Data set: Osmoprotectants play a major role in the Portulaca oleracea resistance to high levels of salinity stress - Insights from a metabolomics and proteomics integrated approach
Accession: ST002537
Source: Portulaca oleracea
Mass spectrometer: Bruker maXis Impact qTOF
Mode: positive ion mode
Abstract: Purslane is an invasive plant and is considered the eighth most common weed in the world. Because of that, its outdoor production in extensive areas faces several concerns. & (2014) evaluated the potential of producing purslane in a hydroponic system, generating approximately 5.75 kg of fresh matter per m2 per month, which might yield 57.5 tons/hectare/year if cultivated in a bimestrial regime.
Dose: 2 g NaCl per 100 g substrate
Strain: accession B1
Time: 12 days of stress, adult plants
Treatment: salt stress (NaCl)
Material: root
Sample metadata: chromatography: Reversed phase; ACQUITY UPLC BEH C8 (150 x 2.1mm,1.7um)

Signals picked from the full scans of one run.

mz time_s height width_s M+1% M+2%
178.0 1026 3.5e3 2 - -
131.0 1026 2.6e3 4 - -
86.0 1026 8.6e3 15 - -
90.9 1026 4.7e3 10 - -
87.0 1027 1.5e5 19 - -
160.0 1027 2.3e4 5 - -
159.0 1027 1.2e4 4 - -
98.5 1027 4.5e4 21 - -
87.5 1028 1.0e4 12 - -
107.5 1028 3.7e3 12 - -
96.0 1028 4.8e4 26 - -
183.0 1028 5.7e3 11 - -
123.0 1028 2.7e3 17 - -
287.9 1028 3.0e3 10 - -
78.0 1029 2.1e4 14 - -
132.0 1029 1.5e4 3 - -
276.9 1029 3.3e3 9 - -
295.9 1029 3.0e3 9 - -
305.9 1030 4.1e3 8 - -
246.9 1030 3.1e3 8 - -
107.0 1030 9.5e3 22 - -
159.0 1030 1.2e4 1 - -
114.0 1031 2.2e4 22 - -
219.0 1031 4.6e3 17 - -
131.0 1031 3.1e3 6 - -
177.0 1031 8.9e3 35 - -
118.1 1031 6.2e3 3 - -
142.0 1031 4.1e4 27 - -
218.0 1031 1.2e4 9 - -
264.9 1031 3.8e3 8 - -
94.0 1031 2.6e3 28 - -
159.0 1032 1.2e4 6 - -
204.0 1032 2.9e3 10 - -
129.0 1032 4.0e3 30 - -
131.9 1034 1.2e4 4 - -
118.1 1034 7.5e3 7 - -
173.0 1034 5.4e3 3 - -
175.0 1034 3.0e3 3 - -
133.9 1034 5.8e3 3 - -
149.9 1034 5.8e3 4 - -
102.1 1034 3.0e3 19 - -
172.0 1034 3.0e3 5 - -
176.0 1034 2.6e3 40 - -
201.0 1036 1.0e4 21 - -
218.0 1037 1.1e4 3 - -
90.9 1037 3.6e3 25 - -
164.0 1037 2.5e3 26 - -
259.9 1038 3.2e3 15 - -
241.9 1038 4.8e3 6 - -
220.0 1039 7.7e3 35 - -
236.0 1040 7.5e3 36 - -
174.0 1040 2.6e3 37 - -
186.0 1040 1.8e4 34 - -
204.0 1040 3.4e3 4 - -
238.0 1041 5.1e3 37 - -
131.0 1041 4.5e3 27 - -
178.0 1041 3.8e3 34 - -
196.0 1041 2.7e3 35 - -
135.9 1042 4.5e3 26 - -
204.0 1042 3.4e3 1 - -
172.0 1042 3.3e3 6 - -
205.0 1042 5.6e3 40 - -
159.0 1043 1.2e4 26 - -
204.0 1043 3.1e3 7 - -
203.0 1044 1.7e4 34 - -
219.0 1044 4.3e3 15 - -
218.0 1045 1.2e4 25 - -
264.9 1045 2.7e3 18 - -
84.1 1046 7.5e3 67 - -
201.0 1047 8.2e3 3 - -
172.0 1050 2.7e3 18 - -
201.0 1052 7.5e3 7 - -
204.0 1053 2.9e3 17 - -
132.0 1057 5.5e3 14 - -
107.0 1057 4.8e3 12 - -
105.0 1168 2.6e3 15 - -
